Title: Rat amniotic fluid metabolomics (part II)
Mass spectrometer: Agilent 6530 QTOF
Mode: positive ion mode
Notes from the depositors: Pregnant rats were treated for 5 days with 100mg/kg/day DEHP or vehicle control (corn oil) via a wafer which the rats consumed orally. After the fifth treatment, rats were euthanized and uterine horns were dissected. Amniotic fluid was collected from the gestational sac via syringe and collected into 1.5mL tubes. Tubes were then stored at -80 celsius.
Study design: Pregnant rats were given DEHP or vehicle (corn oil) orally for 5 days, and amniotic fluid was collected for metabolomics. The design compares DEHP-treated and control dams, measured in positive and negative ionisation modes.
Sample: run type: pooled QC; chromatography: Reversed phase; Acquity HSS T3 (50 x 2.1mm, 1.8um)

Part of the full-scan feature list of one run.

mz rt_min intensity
262.986 0.62 1.5e4
151.122 0.62 1.4e4
320.945 0.62 1.2e4
376.909 0.62 1.2e4
378.906 0.62 1.1e4
214.814 0.62 6.8e3
263.056 0.62 5.9e3
121.051 0.63 2.7e4
223.070 0.63 1.2e4
76.058 0.63 9.9e3
235.142 0.63 4.1e3
227.102 0.64 1.4e4
145.026 0.64 8.1e3
416.984 0.64 9.4e3
539.091 0.64 6.2e3
432.956 0.64 4.4e3
695.090 0.65 1.2e4
717.072 0.65 8.4e3
711.063 0.65 6.0e3
739.053 0.65 5.9e3
733.047 0.65 5.0e3
689.083 0.66 7.7e3
987.187 0.66 6.5e3
674.111 0.66 4.2e3
652.134 0.67 6.6e3
573.051 0.69 6.2e3
551.069 0.69 2.6e4
567.041 0.69 1.1e4
765.080 0.69 7.8e3
405.025 0.69 6.0e3
787.061 0.69 3.9e3
310.112 0.70 2.4e4
529.087 0.70 2.2e4
252.971 0.70 2.1e4
451.006 0.70 1.9e4
643.033 0.70 1.7e4
444.997 0.70 1.0e4
665.015 0.70 9.6e3
680.989 0.70 5.0e3
781.051 0.70 4.1e3
